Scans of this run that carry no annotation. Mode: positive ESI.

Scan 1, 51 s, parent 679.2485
164.0710(49) / 183.1233(44) / 197.0093(44) / 221.0732(44) / 233.0010(44) / 261.1014(49) / 306.9717(42) / 319.8389(42) /
323.2220(60) / 334.9794(44) / 335.0085(47) / 337.0312(71) / 337.1009(665) / 338.1025(82) / 341.2343(49) / 348.0402(49) /
365.1346(1000) / 366.1346(365) / 466.0392(42) / 538.6656(47) / 559.9171(51) / 570.9083(42) / 595.4360(40) / 636.4835(42) /
650.2656(44) / 651.5438(42) / 656.0071(47)

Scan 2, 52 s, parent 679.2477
141.1666(48) / 202.9045(44) / 232.8705(46) / 293.0024(48) / 337.1024(611) / 338.1046(230) / 359.0694(46) / 365.1332(1000) /
365.1855(46) / 366.1404(334) / 367.1390(51) / 368.1435(53) / 371.2015(48) / 378.7937(44) / 427.2332(44) / 447.2408(53) /
513.2570(71) / 528.5163(44) / 559.3574(48) / 574.4672(51) / 592.6063(53) / 670.5434(44)

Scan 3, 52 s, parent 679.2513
105.0318(47) / 197.0177(42) / 335.1469(42) / 337.1020(474) / 338.1066(217) / 344.1530(45) / 365.1348(1000) / 366.1393(306)

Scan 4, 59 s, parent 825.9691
110.0205(75) / 185.8968(69) / 226.8991(69) / 237.9218(81) / 245.8877(107) / 247.9354(94) / 263.9041(94) / 266.8860(69) /
267.0103(78) / 270.9230(69) / 283.0726(78) / 337.8972(154) / 357.9195(75) / 363.1519(72) / 366.1398(78) / 399.1264(75) /
419.4856(78) / 445.0613(69) / 465.2414(72) / 469.9142(147) / 470.9055(85) / 582.9344(85) / 583.9238(94) / 673.0221(85) /
694.9447(116) / 695.9362(85) / 803.4526(72) / 825.9667(1000)

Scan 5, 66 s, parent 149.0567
104.8993(40) / 105.0322(434) / 109.0404(40) / 110.0100(40) / 111.9705(44) / 118.0443(44) / 119.0661(36) / 125.0377(44) /
127.0421(50) / 128.9472(36) / 130.0041(48) / 131.1009(38) / 131.9765(36) / 139.0556(36) / 149.0586(1000)

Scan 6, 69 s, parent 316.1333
105.0321(551) / 106.0339(55) / 107.0462(49) / 111.0090(52) / 114.0586(65) / 131.0827(62) / 149.0585(1000) / 150.0660(127) /
151.0665(65) / 151.9720(55) / 157.0814(65) / 177.0893(203) / 183.8773(57) / 239.1469(57) / 262.1111(49) / 272.1711(49) /
282.0264(57)

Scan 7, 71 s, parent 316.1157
105.0312(374) / 106.0333(100) / 149.0581(1000) / 150.0627(134) / 151.0616(61) / 157.0837(95) / 163.0692(66) / 164.0786(53) /
177.0877(92) / 178.0965(76) / 202.0134(53) / 247.9426(76) / 248.9046(71) / 259.0494(66) / 282.0064(53) / 290.9301(63) /
314.1575(113)

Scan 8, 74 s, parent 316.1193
105.0323(494) / 106.0388(68) / 149.0592(1000) / 150.0673(89) / 157.0877(49) / 177.0906(148) / 207.8993(44) / 211.0732(44) /
257.1075(47) / 261.0596(49) / 273.0738(56) / 275.0618(47) / 277.8617(49) / 299.2667(52) / 310.0411(47) / 313.1540(49) /
314.1679(54)

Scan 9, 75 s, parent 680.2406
337.1015(702) / 338.1050(162) / 365.1341(1000) / 366.1368(196) / 367.1362(63)

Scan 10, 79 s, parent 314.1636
90.9040(51) / 105.0320(281) / 106.0362(130) / 110.0830(48) / 143.0722(89) / 149.0586(1000) / 150.0626(128) / 177.0872(46) /
181.0200(66) / 183.0965(56) / 209.1165(51) / 215.0081(64) / 227.0368(48) / 244.0821(66) / 271.2678(43) / 289.2776(54) /
291.0387(59) / 291.2286(56) / 312.1767(66) / 312.2610(56)

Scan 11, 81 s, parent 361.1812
105.0327(380) / 106.0349(58) / 109.0985(65) / 123.0449(56) / 125.0244(44) / 130.0558(61) / 133.0842(54) / 143.1054(47) /
157.1076(68) / 162.8711(44) / 163.0744(1000) / 164.0782(224) / 199.0684(49) / 229.9700(54) / 243.0984(51) / 250.0885(44) /
299.0431(47) / 337.0019(49) / 341.2321(61) / 343.0766(61) / 359.2327(44)

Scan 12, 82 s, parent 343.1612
105.0331(762) / 106.0335(50) / 117.0162(46) / 136.0802(48) / 142.9342(48) / 155.0312(55) / 163.0735(1000) / 164.0763(183) /
183.0993(126) / 303.1968(48) / 323.1897(57) / 324.0767(57) / 341.1827(57) / 341.2231(46)

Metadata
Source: Homo sapiens
Instrument: maXis
Preparation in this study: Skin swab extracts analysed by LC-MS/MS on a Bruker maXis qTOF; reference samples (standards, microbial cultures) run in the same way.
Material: skin swab
Dataset: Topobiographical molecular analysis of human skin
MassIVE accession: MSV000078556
